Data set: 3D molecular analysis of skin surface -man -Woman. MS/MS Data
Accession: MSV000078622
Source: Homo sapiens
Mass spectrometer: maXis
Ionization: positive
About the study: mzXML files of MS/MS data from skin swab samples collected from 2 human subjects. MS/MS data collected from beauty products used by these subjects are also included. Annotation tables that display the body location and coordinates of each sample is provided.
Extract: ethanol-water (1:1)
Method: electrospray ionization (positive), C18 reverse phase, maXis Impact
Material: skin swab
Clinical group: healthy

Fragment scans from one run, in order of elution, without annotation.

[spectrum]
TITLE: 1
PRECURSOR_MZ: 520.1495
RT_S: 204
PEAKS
191.0435, 999;
260.1463, 830;
264.1195, 694;
280.8405, 711;
289.1700, 762;
295.1506, 762;
297.1338, 711;
325.1642, 931;
341.0779, 728;
419.6680, 728;
454.2263, 711;
499.1022, 745;
517.1871, 830;
517.3139, 728

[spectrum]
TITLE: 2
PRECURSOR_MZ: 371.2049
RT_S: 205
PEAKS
97.0309, 414;
178.1014, 375;
193.0985, 476;
203.0645, 343;
210.1622, 351;
211.1704, 328;
237.0831, 320;
259.1713, 328;
282.0960, 312;
299.0341, 398;
320.1056, 367;
348.9189, 453;
368.9971, 351;
369.2183, 999

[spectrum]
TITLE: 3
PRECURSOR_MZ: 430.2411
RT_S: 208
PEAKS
99.0511, 344;
115.0403, 553;
152.9702, 214;
159.0657, 218;
211.0722, 228;
216.1277, 743;
223.1330, 200;
229.0526, 232;
267.1511, 288;
268.1605, 423;
298.7005, 232;
312.1999, 200;
350.6523, 218;
430.2385, 999

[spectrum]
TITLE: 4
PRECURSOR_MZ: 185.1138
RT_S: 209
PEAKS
80.0028, 124;
110.9864, 138;
124.9674, 186;
125.9930, 100;
141.9556, 145;
145.1019, 155;
155.0103, 141;
163.1151, 90;
181.1103, 107;
183.1032, 110;
183.1355, 96;
185.1143, 999

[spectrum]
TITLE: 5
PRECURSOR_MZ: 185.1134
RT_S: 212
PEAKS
99.1244, 83;
127.1015, 103;
141.9591, 216;
145.1057, 17;
169.1152, 98;
172.0579, 58;
175.9884, 26;
183.0954, 41;
183.1331, 68;
185.1141, 999

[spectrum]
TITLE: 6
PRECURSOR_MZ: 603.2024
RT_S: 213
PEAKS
105.0992, 94;
163.1229, 86;
268.1593, 102;
294.0819, 106;
307.0939, 102;
338.2028, 98;
375.1057, 88;
519.9756, 88;
525.4772, 112;
531.5353, 90;
546.5486, 112;
600.1737, 90;
601.1835, 88;
603.2080, 999

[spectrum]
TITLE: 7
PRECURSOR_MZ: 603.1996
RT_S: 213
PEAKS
139.0421, 75;
165.0452, 54;
179.0778, 55;
218.1164, 53;
243.1622, 60;
244.0071, 55;
281.1011, 59;
357.1803, 54;
365.1483, 62;
391.2382, 78;
519.6667, 51;
539.3414, 55;
586.4391, 67;
603.2033, 999

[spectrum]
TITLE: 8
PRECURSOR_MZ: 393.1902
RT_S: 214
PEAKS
123.0812, 311;
151.0391, 340;
191.0328, 318;
211.0925, 525;
239.0919, 281;
291.2658, 303;
306.1701, 281;
308.0606, 326;
310.0816, 466;
339.1732, 326;
368.1302, 400;
370.6779, 303;
377.0586, 289;
393.1888, 999

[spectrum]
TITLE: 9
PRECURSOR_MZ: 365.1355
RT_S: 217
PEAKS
133.0828, 185;
193.1265, 148;
199.1191, 135;
207.1037, 142;
216.1338, 204;
290.9602, 148;
309.1235, 139;
323.0399, 181;
336.8058, 175;
346.1736, 125;
358.1816, 142;
363.1408, 201;
363.1752, 122;
365.1363, 999

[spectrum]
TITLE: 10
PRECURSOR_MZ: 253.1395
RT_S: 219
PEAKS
105.0747, 360;
108.0828, 292;
138.8428, 292;
152.9310, 279;
195.1010, 326;
215.1111, 333;
219.1083, 326;
233.1619, 313;
238.2557, 299;
245.0750, 306;
251.1191, 285;
251.1579, 306;
251.1867, 333;
253.1407, 999

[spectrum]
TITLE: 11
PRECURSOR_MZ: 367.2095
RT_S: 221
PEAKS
102.0567, 132;
125.0587, 158;
125.0965, 164;
175.1180, 171;
207.0606, 132;
277.8137, 145;
301.1237, 132;
329.1714, 155;
358.6525, 151;
360.1769, 145;
365.1370, 919;
365.1906, 525;
365.4098, 139;
367.2083, 999

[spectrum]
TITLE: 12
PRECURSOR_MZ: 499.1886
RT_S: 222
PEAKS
151.0360, 258;
161.0576, 175;
175.1232, 167;
194.9924, 224;
195.0758, 167;
207.1036, 163;
230.0508, 190;
295.0722, 216;
313.0904, 338;
315.1116, 175;
375.1016, 201;
439.1092, 190;
489.0337, 194;
499.1882, 999

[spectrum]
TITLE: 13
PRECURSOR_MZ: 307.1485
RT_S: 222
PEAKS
135.0532, 157;
137.1383, 146;
145.0960, 110;
195.0897, 135;
219.1434, 154;
232.0566, 128;
247.0854, 183;
260.1305, 150;
278.7965, 121;
289.1770, 124;
291.1944, 128;
305.1438, 124;
305.1713, 124;
307.1514, 999

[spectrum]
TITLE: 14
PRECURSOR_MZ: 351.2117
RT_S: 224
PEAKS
165.1117, 566;
195.1259, 710;
222.9073, 674;
225.0580, 638;
231.1026, 590;
266.0740, 590;
297.1822, 566;
310.1076, 710;
333.0976, 518;
341.9685, 518;
348.2838, 566;
349.1548, 999;
349.1871, 554;
351.2140, 855

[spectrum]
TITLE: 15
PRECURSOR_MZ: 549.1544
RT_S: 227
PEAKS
165.0682, 227;
233.0767, 469;
253.7245, 268;
259.0786, 227;
283.0432, 227;
336.7948, 268;
337.1984, 232;
365.1467, 397;
367.2028, 232;
389.0013, 237;
413.1620, 397;
503.3360, 237;
547.1797, 288;
549.1586, 999

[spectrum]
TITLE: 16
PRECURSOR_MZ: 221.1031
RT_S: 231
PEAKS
108.1014, 179;
145.1104, 188;
160.0867, 197;
180.1368, 152;
189.0792, 188;
194.0830, 242;
195.0926, 188;
202.1187, 139;
205.1296, 287;
206.1224, 246;
207.0923, 175;
211.1290, 999;
212.0926, 278;
212.1321, 233

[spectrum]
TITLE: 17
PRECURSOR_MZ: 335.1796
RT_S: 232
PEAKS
156.0528, 287;
194.1234, 349;
219.0697, 341;
224.0915, 302;
236.1617, 341;
251.1220, 325;
276.9021, 318;
288.1693, 372;
293.6790, 294;
295.1954, 418;
309.0850, 302;
315.1173, 441;
317.1677, 341;
335.1767, 999

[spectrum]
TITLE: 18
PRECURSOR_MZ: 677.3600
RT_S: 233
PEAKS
181.0490, 193;
211.0955, 177;
313.0974, 390;
323.1435, 185;
335.1968, 197;
336.1887, 293;
338.1110, 177;
351.2021, 228;
366.1432, 181;
431.1669, 228;
522.8884, 351;
537.2032, 177;
540.2845, 197;
677.3646, 999

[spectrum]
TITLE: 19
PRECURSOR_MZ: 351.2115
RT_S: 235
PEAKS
171.1269, 102;
235.0950, 82;
257.2525, 79;
264.9614, 90;
297.0723, 79;
305.2026, 92;
309.0709, 89;
321.0930, 80;
333.2125, 77;
345.3703, 82;
349.1537, 75;
349.1957, 248;
349.2225, 77;
351.2140, 999

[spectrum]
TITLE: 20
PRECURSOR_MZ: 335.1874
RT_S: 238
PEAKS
142.9440, 463;
223.0976, 481;
275.0705, 481;
290.1291, 436;
291.1470, 400;
303.1305, 481;
311.0513, 409;
317.6963, 454;
324.1463, 427;
332.1539, 418;
333.1109, 436;
333.1434, 999;
333.1649, 763;
333.2065, 390

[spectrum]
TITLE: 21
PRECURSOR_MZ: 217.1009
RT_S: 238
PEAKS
136.9915, 261;
143.0892, 221;
171.0932, 267;
173.0199, 182;
173.0540, 290;
173.1221, 97;
177.0143, 216;
199.0995, 335;
203.0422, 91;
206.0910, 238;
207.0722, 318;
217.1041, 999

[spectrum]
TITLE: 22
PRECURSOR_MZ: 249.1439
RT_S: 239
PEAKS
133.0965, 217;
135.0508, 166;
171.0853, 197;
173.0486, 207;
185.8010, 342;
193.0849, 259;
206.1372, 280;
217.9370, 140;
225.0369, 212;
241.0222, 119;
247.0791, 264;
247.1010, 223;
247.1370, 445;
249.1454, 999

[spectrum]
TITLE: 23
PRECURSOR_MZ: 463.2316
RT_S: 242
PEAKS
107.0506, 806;
133.0669, 948;
223.1780, 591;
261.1204, 642;
262.1378, 653;
283.1687, 806;
307.1668, 999;
331.1696, 857;
349.1795, 857;
373.1747, 602;
374.1870, 907;
447.2172, 704;
452.2654, 571;
463.2302, 917

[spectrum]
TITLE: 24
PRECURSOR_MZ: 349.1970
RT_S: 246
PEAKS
151.0978, 254;
154.1468, 285;
205.0551, 261;
211.1361, 410;
215.9613, 242;
239.1597, 372;
246.0979, 248;
264.0715, 242;
282.0698, 285;
307.2543, 304;
313.1646, 310;
320.9150, 279;
347.1917, 546;
349.1961, 999

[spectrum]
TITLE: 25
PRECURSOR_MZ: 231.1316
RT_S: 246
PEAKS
109.0263, 847;
119.0823, 796;
122.8738, 576;
159.9382, 305;
177.7884, 593;
187.1438, 440;
193.1597, 525;
197.1552, 999;
214.2215, 305;
229.1101, 948;
229.1703, 356;
229.2125, 728;
231.1340, 440

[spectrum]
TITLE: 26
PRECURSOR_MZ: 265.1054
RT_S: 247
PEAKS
84.0074, 511;
117.0665, 488;
135.0856, 666;
143.0474, 500;
147.0468, 654;
155.0500, 535;
189.9915, 844;
190.0622, 714;
203.0634, 535;
205.0863, 999;
217.0816, 535;
235.1022, 630;
246.0103, 738;
263.1284, 500

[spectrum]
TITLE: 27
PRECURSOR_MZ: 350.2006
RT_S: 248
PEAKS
151.1124, 709;
179.0697, 709;
199.1471, 651;
201.0447, 810;
207.0234, 651;
211.1226, 999;
253.7657, 666;
277.0313, 680;
304.3340, 753;
313.1502, 666;
317.0755, 651;
317.8699, 897;
348.1166, 695;
350.1992, 825

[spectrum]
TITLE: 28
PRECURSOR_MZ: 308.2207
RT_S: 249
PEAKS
135.0509, 500;
139.0398, 533;
148.0914, 466;
150.8850, 477;
170.1053, 544;
181.0542, 522;
190.1261, 500;
193.9987, 488;
214.1312, 488;
273.1855, 644;
274.1436, 455;
290.2140, 999;
306.1528, 677;
308.2248, 910

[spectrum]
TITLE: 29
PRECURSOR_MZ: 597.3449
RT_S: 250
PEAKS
151.0402, 592;
179.0751, 407;
194.0875, 444;
231.1874, 398;
303.1270, 555;
323.1365, 453;
366.1433, 444;
383.1859, 407;
402.2113, 435;
508.6639, 462;
538.8239, 564;
595.3068, 721;
595.3422, 999;
597.3443, 647

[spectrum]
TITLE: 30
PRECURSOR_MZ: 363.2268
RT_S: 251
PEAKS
123.0613, 591;
135.0739, 774;
149.0204, 690;
165.0885, 746;
168.0709, 647;
185.1287, 563;
193.1125, 577;
205.1347, 816;
215.0144, 591;
253.1413, 605;
317.1747, 704;
342.1744, 647;
343.2577, 746;
361.1660, 999

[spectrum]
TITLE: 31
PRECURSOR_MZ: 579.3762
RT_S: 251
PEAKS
97.0486, 746;
187.0728, 482;
207.0634, 459;
249.1167, 551;
255.8306, 758;
287.0215, 471;
320.1093, 586;
339.1803, 459;
485.0977, 459;
530.1406, 459;
547.2321, 562;
547.9727, 643;
576.2936, 999;
577.2972, 459

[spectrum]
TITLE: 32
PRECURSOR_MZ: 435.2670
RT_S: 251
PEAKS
125.0965, 379;
191.0629, 358;
233.0703, 338;
239.0394, 351;
249.0665, 317;
269.0690, 303;
279.1621, 344;
311.0931, 310;
322.1245, 310;
359.1161, 303;
433.1647, 379;
433.2128, 999;
433.2530, 744;
435.2675, 765

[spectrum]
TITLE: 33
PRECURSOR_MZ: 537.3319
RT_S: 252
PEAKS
211.1241, 579;
265.0389, 545;
281.1674, 670;
287.1798, 545;
319.1519, 692;
443.1217, 556;
501.5552, 590;
513.2783, 579;
533.6517, 613;
535.2844, 999;
535.3027, 692;
535.3166, 761;
535.6675, 556;
537.3361, 749

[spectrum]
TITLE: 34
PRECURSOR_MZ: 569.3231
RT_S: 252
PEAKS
137.0635, 556;
151.0731, 556;
221.1424, 733;
225.1024, 645;
319.1590, 569;
349.1554, 594;
367.0879, 658;
376.1117, 569;
389.1499, 582;
449.0701, 569;
481.0334, 569;
565.3467, 607;
567.2908, 999;
567.3425, 582

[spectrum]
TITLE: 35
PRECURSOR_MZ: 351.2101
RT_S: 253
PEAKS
102.9999, 398;
181.1319, 382;
193.0767, 359;
207.8261, 398;
238.1173, 554;
255.3059, 468;
262.0538, 461;
309.7538, 359;
316.1762, 359;
329.3207, 437;
333.0832, 398;
335.2202, 429;
349.1574, 999;
349.1971, 936

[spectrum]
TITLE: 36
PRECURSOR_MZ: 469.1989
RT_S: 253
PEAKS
128.0704, 381;
140.0508, 406;
192.0217, 474;
205.1349, 381;
206.0910, 525;
245.0374, 381;
249.1421, 381;
325.1504, 474;
345.1116, 381;
365.1881, 406;
393.1776, 423;
415.2483, 483;
449.2480, 381;
467.2561, 999

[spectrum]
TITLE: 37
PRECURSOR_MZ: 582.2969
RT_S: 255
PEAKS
131.0038, 698;
227.1289, 725;
243.1559, 643;
353.2043, 657;
407.2322, 643;
424.6658, 835;
540.3262, 725;
543.1660, 684;
579.1914, 725;
579.2490, 821;
579.3215, 808;
580.0220, 712;
580.2877, 930;
582.2971, 999

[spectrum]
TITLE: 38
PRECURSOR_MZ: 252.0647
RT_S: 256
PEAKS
91.8592, 102;
115.9578, 96;
117.9985, 147;
150.0522, 111;
168.1431, 105;
185.0852, 129;
206.0220, 114;
215.1485, 141;
222.1232, 87;
226.9576, 132;
229.9935, 138;
237.0707, 102;
243.0439, 120;
252.0654, 999

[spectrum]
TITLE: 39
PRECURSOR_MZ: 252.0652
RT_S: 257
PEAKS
120.9726, 106;
123.1208, 91;
134.9837, 97;
155.0746, 104;
157.1112, 124;
157.1711, 97;
167.9186, 100;
205.1603, 95;
211.1705, 91;
213.1389, 100;
217.0826, 137;
232.0854, 91;
235.1777, 104;
252.0670, 999

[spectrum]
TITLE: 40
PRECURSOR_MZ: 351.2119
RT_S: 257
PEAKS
111.0807, 72;
113.0783, 58;
123.0568, 45;
131.9531, 60;
136.0402, 60;
182.0865, 45;
224.8636, 56;
232.1383, 57;
277.1768, 60;
296.7223, 49;
299.8538, 44;
333.2207, 65;
349.1931, 160;
351.2129, 999

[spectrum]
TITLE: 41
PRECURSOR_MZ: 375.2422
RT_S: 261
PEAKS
97.0626, 999;
145.0579, 867;
167.0665, 999;
191.0798, 829;
198.1811, 923;
246.0107, 980;
252.0664, 980;
261.1084, 867;
313.2072, 735;
319.2311, 999;
355.1900, 754;
359.2112, 886;
366.6658, 905;
373.2106, 792

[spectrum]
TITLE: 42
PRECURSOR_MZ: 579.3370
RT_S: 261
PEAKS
193.1212, 522;
249.1456, 459;
251.1319, 441;
337.1082, 459;
365.1416, 450;
398.2062, 441;
399.1560, 477;
419.2616, 459;
433.2614, 441;
494.3129, 477;
504.6684, 522;
521.3158, 513;
573.6748, 450;
577.3165, 999

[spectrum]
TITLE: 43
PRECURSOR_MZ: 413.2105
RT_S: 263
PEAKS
131.0860, 660;
151.0515, 796;
161.0654, 779;
163.1103, 745;
183.0820, 660;
187.0650, 745;
193.0741, 728;
229.0982, 728;
243.1842, 694;
252.1674, 897;
346.1740, 931;
363.2474, 660;
397.2138, 999;
411.1341, 813

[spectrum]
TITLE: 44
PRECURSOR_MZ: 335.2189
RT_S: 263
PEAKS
141.0538, 301;
149.0911, 279;
150.0697, 301;
157.0043, 419;
174.8970, 353;
223.1364, 360;
232.1086, 309;
247.1295, 309;
269.1153, 301;
271.0943, 294;
293.0795, 426;
319.1848, 301;
333.1561, 301;
335.2213, 999

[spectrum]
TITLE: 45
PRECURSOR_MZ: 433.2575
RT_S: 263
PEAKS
123.0461, 410;
251.1609, 906;
252.1685, 558;
281.0013, 410;
291.8269, 418;
325.1435, 380;
357.1920, 465;
377.2201, 380;
381.2213, 380;
392.2511, 527;
397.2654, 465;
415.2365, 380;
431.2055, 472;
433.2608, 999

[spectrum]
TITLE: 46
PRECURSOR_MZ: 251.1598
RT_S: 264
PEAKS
120.8876, 58;
123.0814, 41;
136.9521, 41;
142.9060, 50;
155.1097, 43;
173.1929, 41;
193.0963, 54;
196.1199, 43;
207.1670, 47;
210.9946, 47;
214.8690, 64;
249.1047, 46;
249.1502, 168;
251.1607, 999

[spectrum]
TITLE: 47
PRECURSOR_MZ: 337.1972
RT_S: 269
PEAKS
98.9778, 160;
125.0967, 176;
181.0543, 180;
195.1093, 160;
237.1080, 164;
295.9690, 180;
296.1848, 212;
313.9365, 220;
319.1830, 176;
320.7047, 156;
321.1469, 196;
330.1836, 280;
335.1827, 460;
337.1988, 999

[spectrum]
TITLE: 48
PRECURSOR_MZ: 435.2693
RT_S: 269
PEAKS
115.0831, 157;
143.0749, 167;
163.1153, 148;
231.1118, 170;
247.0699, 161;
290.1562, 206;
303.2033, 167;
329.1826, 202;
383.6577, 154;
415.2079, 145;
416.1939, 145;
433.2138, 286;
433.2379, 334;
435.2688, 999

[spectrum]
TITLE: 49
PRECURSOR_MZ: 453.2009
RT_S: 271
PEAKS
125.0989, 221;
209.0832, 470;
210.0819, 293;
249.1046, 201;
253.1196, 237;
261.1171, 237;
267.1108, 201;
327.1491, 233;
335.1833, 329;
383.7240, 225;
417.2545, 217;
433.0001, 249;
451.2680, 999;
453.2000, 521

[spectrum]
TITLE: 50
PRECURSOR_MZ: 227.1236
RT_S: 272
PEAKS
76.0891, 58;
105.0685, 98;
110.8754, 116;
151.1222, 46;
155.1046, 104;
171.0958, 107;
182.1861, 159;
184.1012, 113;
191.1428, 70;
198.1765, 40;
204.9610, 92;
207.9839, 98;
218.2751, 123;
227.1248, 999

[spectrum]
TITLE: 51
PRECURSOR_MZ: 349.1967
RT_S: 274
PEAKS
124.9988, 147;
168.0686, 128;
183.7747, 166;
185.1290, 128;
211.1622, 135;
214.0848, 160;
229.0921, 138;
237.1081, 138;
258.7459, 131;
265.0428, 128;
267.1174, 150;
325.8940, 135;
347.1772, 221;
349.1977, 999

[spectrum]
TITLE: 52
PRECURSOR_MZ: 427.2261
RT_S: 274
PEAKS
118.0918, 114;
145.1081, 141;
161.0956, 114;
186.0889, 116;
205.0979, 108;
225.0670, 106;
324.1965, 119;
333.1777, 119;
371.2263, 114;
399.0602, 111;
407.2585, 119;
425.2069, 204;
425.2417, 131;
427.2265, 999

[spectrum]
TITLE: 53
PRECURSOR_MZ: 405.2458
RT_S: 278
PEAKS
97.0992, 407;
165.0531, 338;
171.1010, 384;
187.1548, 384;
189.1423, 330;
191.0963, 323;
199.1334, 369;
217.1433, 538;
227.1298, 400;
294.8199, 330;
296.1473, 361;
345.1416, 353;
387.2329, 999;
403.1664, 361

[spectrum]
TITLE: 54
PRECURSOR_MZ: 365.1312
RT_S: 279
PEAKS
91.0543, 155;
159.8955, 190;
167.0665, 217;
211.0698, 159;
235.2088, 147;
253.1007, 248;
273.1727, 159;
290.1565, 159;
303.0685, 151;
323.1476, 197;
325.9731, 221;
355.7453, 151;
363.1822, 178;
365.1348, 999

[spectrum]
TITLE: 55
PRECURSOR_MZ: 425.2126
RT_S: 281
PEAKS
131.8298, 188;
149.0982, 156;
233.0795, 149;
240.7411, 160;
249.1388, 153;
283.1469, 174;
297.0894, 188;
302.0397, 149;
321.2072, 149;
333.7698, 156;
342.2260, 160;
383.1623, 153;
400.0624, 160;
425.2118, 999

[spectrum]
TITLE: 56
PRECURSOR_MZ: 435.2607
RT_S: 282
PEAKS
125.9685, 402;
165.0886, 346;
185.0800, 308;
189.1064, 314;
195.0855, 327;
225.1116, 314;
226.0712, 320;
227.1282, 408;
245.1377, 999;
362.2044, 320;
397.2181, 383;
415.2362, 848;
417.2255, 333;
433.2574, 628

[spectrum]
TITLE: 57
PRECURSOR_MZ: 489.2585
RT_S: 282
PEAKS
125.0631, 599;
125.0943, 546;
143.1033, 519;
203.0335, 639;
227.1270, 519;
251.1629, 786;
261.1002, 586;
263.1237, 613;
271.0938, 586;
319.1878, 573;
319.3229, 519;
372.1469, 653;
471.2516, 999;
480.6674, 573

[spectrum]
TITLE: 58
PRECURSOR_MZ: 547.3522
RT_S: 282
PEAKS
135.0855, 981;
175.0258, 806;
175.1232, 771;
180.0779, 999;
225.0728, 929;
261.1104, 771;
296.3592, 894;
337.1527, 929;
360.8533, 789;
391.2092, 841;
414.3400, 806;
438.0838, 754;
462.6774, 754;
545.2274, 824

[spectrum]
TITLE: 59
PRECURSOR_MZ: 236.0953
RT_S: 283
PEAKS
108.0517, 285;
133.0255, 311;
147.1097, 195;
151.0758, 292;
153.0196, 214;
163.0765, 999;
167.0354, 253;
193.9683, 195;
209.0474, 402;
215.0380, 227;
218.0841, 279;
224.1512, 285;
234.1154, 298;
236.0986, 221

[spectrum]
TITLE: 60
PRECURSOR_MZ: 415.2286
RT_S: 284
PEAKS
227.1261, 999;
229.1011, 482;
234.1750, 469;
262.0571, 505;
268.1462, 517;
275.1795, 517;
323.1223, 686;
331.1681, 541;
347.1632, 553;
361.1979, 601;
377.1902, 482;
391.9749, 529;
395.2287, 482;
413.2636, 505

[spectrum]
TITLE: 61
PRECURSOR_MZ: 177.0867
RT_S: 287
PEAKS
100.9079, 50;
116.9806, 258;
117.0172, 138;
117.9318, 276;
122.0303, 226;
129.9468, 308;
137.0895, 176;
168.0970, 214;
177.0859, 999

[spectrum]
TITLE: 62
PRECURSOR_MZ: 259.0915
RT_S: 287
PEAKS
101.9784, 419;
113.8715, 473;
135.0557, 612;
149.0960, 365;
149.1276, 365;
170.2067, 258;
171.1064, 430;
203.7690, 398;
209.0562, 516;
241.1431, 440;
242.2478, 215;
256.9210, 430;
257.1444, 236;
257.2497, 999

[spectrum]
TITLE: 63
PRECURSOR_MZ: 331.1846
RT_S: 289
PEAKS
102.0468, 301;
124.9899, 254;
138.0888, 254;
149.0571, 260;
167.0716, 284;
177.0878, 999;
195.1022, 301;
239.0583, 260;
248.1099, 260;
265.0526, 254;
265.2115, 272;
277.1875, 260;
280.1612, 331;
331.1888, 426

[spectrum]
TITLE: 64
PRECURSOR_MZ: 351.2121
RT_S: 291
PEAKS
121.9688, 275;
142.1196, 220;
180.1504, 230;
193.1019, 210;
195.0928, 205;
237.0929, 175;
249.1267, 235;
251.1414, 225;
313.9015, 185;
349.1407, 205;
349.1915, 175;
349.2508, 215;
349.2769, 195;
351.2132, 999

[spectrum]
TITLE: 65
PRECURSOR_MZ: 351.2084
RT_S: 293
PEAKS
123.0792, 762;
147.0881, 626;
163.1129, 864;
197.1219, 864;
216.2307, 830;
233.1104, 559;
239.0491, 745;
253.1261, 711;
265.1175, 999;
331.1430, 593;
331.1901, 525;
333.2035, 660;
349.1616, 542;
349.2028, 982

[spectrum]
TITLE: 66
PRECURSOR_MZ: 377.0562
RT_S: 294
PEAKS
105.0706, 47;
195.1204, 48;
206.0256, 55;
207.0407, 53;
232.1872, 55;
282.7689, 48;
307.1218, 53;
324.3112, 58;
356.3985, 51;
357.2237, 49;
359.2637, 54;
361.2621, 51;
375.1681, 65;
377.0603, 999

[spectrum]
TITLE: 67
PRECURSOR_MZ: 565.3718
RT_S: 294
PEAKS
151.1125, 733;
157.9058, 999;
222.0821, 699;
238.0990, 683;
302.1507, 766;
317.8170, 916;
329.0778, 783;
364.2759, 766;
393.7778, 716;
394.1966, 766;
415.2159, 749;
476.8920, 916;
503.2649, 832;
563.3607, 866

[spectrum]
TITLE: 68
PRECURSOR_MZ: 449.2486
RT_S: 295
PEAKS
123.0879, 458;
203.0167, 495;
249.1485, 644;
268.9584, 467;
299.0828, 476;
300.1060, 439;
333.2008, 598;
339.1954, 504;
347.1891, 448;
351.2284, 570;
371.2378, 439;
414.1419, 560;
447.2336, 924;
449.2481, 999

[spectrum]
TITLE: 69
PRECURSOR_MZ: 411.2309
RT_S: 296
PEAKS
149.0910, 293;
181.0810, 377;
184.0418, 447;
184.0634, 286;
211.1708, 356;
231.0845, 321;
284.9753, 314;
293.1167, 328;
328.6952, 356;
339.2943, 370;
376.2090, 342;
389.1781, 363;
409.1788, 363;
411.2328, 999

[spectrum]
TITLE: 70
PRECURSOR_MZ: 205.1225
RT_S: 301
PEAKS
147.0444, 380;
171.1088, 268;
178.1185, 999;
180.9872, 216;
182.8448, 45;
188.0706, 425

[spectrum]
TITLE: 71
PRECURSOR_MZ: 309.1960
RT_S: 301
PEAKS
99.0550, 728;
148.1180, 745;
149.0970, 914;
154.0059, 863;
169.1073, 677;
210.0903, 796;
210.1509, 847;
212.0363, 610;
215.0758, 508;
219.0167, 999;
257.1951, 694;
291.2046, 610;
307.1808, 643;
307.2122, 508

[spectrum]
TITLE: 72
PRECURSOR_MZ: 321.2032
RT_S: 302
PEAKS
88.8850, 220;
129.9739, 236;
149.8964, 204;
151.9970, 252;
183.1437, 188;
186.0643, 193;
191.0658, 279;
223.0945, 269;
248.1722, 285;
264.0681, 183;
283.1671, 328;
291.2181, 193;
319.1530, 462;
321.2022, 999

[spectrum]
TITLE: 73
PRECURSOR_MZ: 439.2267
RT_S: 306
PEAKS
95.0494, 179;
126.9220, 171;
158.9680, 183;
195.1259, 203;
214.9154, 191;
323.2009, 179;
326.3107, 179;
377.0548, 203;
379.2068, 171;
396.1629, 251;
403.2458, 215;
437.1889, 191;
437.2487, 175;
439.2281, 999

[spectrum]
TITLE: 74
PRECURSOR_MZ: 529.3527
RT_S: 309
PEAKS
105.0705, 388;
136.9309, 545;
171.1425, 454;
209.1393, 462;
239.0918, 487;
319.1558, 429;
323.1971, 454;
325.2363, 438;
333.1737, 429;
414.8871, 429;
449.5135, 446;
493.3124, 446;
527.3198, 685;
529.3496, 999

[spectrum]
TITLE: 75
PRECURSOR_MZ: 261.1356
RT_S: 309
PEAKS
187.0293, 350;
212.1001, 700;
221.0035, 532;
232.7575, 545;
240.0683, 571;
240.1701, 350;
242.1049, 519;
243.1714, 493;
244.2278, 299;
244.9375, 402;
245.0497, 558;
259.0946, 519;
259.1651, 999

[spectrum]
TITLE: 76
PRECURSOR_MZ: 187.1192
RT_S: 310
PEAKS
105.0339, 280;
125.9842, 245;
140.9473, 314;
142.0767, 363;
145.8763, 42;
185.0423, 238;
185.0937, 321;
185.1196, 314;
187.1196, 999

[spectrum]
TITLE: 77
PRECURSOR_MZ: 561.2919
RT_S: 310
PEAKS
107.0877, 656;
227.1272, 731;
228.1410, 805;
249.1076, 715;
293.1338, 626;
365.1805, 641;
413.1703, 656;
416.2183, 641;
487.2794, 626;
504.3012, 641;
530.2374, 731;
552.3430, 731;
556.2886, 656;
559.3129, 999

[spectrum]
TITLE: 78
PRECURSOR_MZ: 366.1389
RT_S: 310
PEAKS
123.0460, 832;
229.0679, 666;
240.1888, 869;
255.0389, 703;
258.1953, 703;
259.1301, 703;
293.2155, 721;
295.1169, 684;
309.1692, 721;
318.2464, 999;
351.2544, 666;
357.2332, 795;
358.1554, 666;
364.2075, 758

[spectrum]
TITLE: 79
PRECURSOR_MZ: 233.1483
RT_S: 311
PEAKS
110.1390, 725;
113.0383, 862;
133.1036, 999;
171.0777, 588;
175.0760, 686;
193.1516, 548;
193.9740, 725;
204.1755, 646;
205.0068, 744;
213.1219, 627;
214.9798, 803;
223.0532, 862;
231.0938, 548;
231.1362, 686

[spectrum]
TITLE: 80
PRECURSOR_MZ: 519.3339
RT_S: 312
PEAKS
150.9928, 309;
185.0803, 337;
217.1183, 303;
233.1224, 241;
279.1127, 236;
285.1738, 241;
289.1063, 247;
305.1926, 247;
308.1623, 241;
332.1578, 264;
467.2930, 281;
484.3712, 281;
487.6797, 309;
519.3265, 999

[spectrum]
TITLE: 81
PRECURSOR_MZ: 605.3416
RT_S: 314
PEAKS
159.1033, 641;
214.9209, 790;
243.1526, 700;
273.1852, 760;
274.9381, 700;
326.9649, 700;
349.2090, 700;
365.1291, 879;
415.2396, 999;
429.1933, 671;
506.6990, 760;
551.2200, 760;
589.4161, 716;
603.3505, 671

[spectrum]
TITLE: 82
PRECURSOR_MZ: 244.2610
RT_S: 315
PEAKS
82.9545, 90;
134.1087, 108;
138.8449, 86;
158.0207, 83;
192.0629, 88;
201.0615, 83;
204.0841, 117;
205.1309, 132;
214.0844, 95;
214.9531, 83;
225.1145, 102;
233.1159, 81;
238.8517, 102;
244.2644, 999

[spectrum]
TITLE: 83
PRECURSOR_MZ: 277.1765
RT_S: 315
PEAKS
135.1179, 265;
144.0572, 299;
145.0983, 224;
179.1069, 299;
193.9736, 197;
217.0270, 177;
249.1670, 313;
277.1805, 999

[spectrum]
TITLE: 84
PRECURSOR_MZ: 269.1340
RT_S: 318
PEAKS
169.0868, 145;
176.9773, 187;
183.1358, 119;
185.1127, 136;
188.8495, 132;
211.1217, 132;
213.0812, 217;
221.1458, 106;
251.1601, 140;
259.0757, 145;
267.1594, 153;
269.1380, 999

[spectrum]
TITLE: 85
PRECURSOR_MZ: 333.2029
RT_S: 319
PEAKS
111.1019, 357;
135.0857, 389;
151.0367, 428;
189.0136, 293;
194.0710, 380;
204.0320, 333;
235.9388, 396;
262.1410, 357;
292.9397, 293;
295.2265, 341;
299.2137, 309;
326.1275, 412;
331.1960, 373;
333.2073, 999

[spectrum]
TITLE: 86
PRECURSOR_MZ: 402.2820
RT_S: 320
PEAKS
102.0557, 169;
108.9309, 123;
164.1798, 147;
174.0753, 187;
174.1005, 150;
209.1254, 145;
230.1370, 233;
270.1057, 142;
299.1521, 147;
311.1079, 139;
321.9110, 134;
325.0002, 139;
371.4531, 134;
402.2815, 999

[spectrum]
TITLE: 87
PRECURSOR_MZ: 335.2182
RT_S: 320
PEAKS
119.0846, 198;
134.1068, 240;
151.0932, 217;
191.2285, 193;
196.0643, 236;
224.0503, 193;
230.0211, 203;
286.7324, 231;
291.7591, 198;
296.1406, 273;
299.1145, 203;
332.0855, 207;
333.1637, 212;
335.2160, 999

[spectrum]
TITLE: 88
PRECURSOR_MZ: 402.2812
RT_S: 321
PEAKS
102.0548, 188;
157.0232, 249;
174.0707, 489;
192.2453, 201;
230.1344, 196;
259.1526, 214;
260.1404, 227;
260.1693, 205;
273.0969, 205;
276.1280, 240;
290.0547, 253;
297.0453, 236;
301.0999, 192;
402.2852, 999

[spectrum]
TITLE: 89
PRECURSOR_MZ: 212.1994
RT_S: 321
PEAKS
105.0329, 205;
109.0784, 82;
123.1189, 123;
123.9241, 133;
141.0821, 82;
170.1548, 195;
193.0990, 169;
195.1400, 246;
197.0184, 215;
197.9554, 133;
212.2012, 999

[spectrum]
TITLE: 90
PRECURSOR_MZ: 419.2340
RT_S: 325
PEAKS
119.0910, 767;
142.9774, 604;
229.1826, 488;
272.1440, 534;
273.1397, 534;
275.0850, 511;
314.6671, 628;
317.1540, 546;
341.1155, 616;
395.1577, 488;
417.1815, 511;
417.2293, 790;
417.2576, 616;
419.2354, 999

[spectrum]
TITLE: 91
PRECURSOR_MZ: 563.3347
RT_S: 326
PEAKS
126.0603, 545;
135.0811, 434;
198.1067, 464;
251.2359, 555;
263.1733, 454;
331.1574, 484;
356.2034, 444;
413.6725, 444;
495.1495, 484;
505.3123, 434;
507.3725, 535;
543.3060, 464;
560.3655, 484;
561.3251, 999
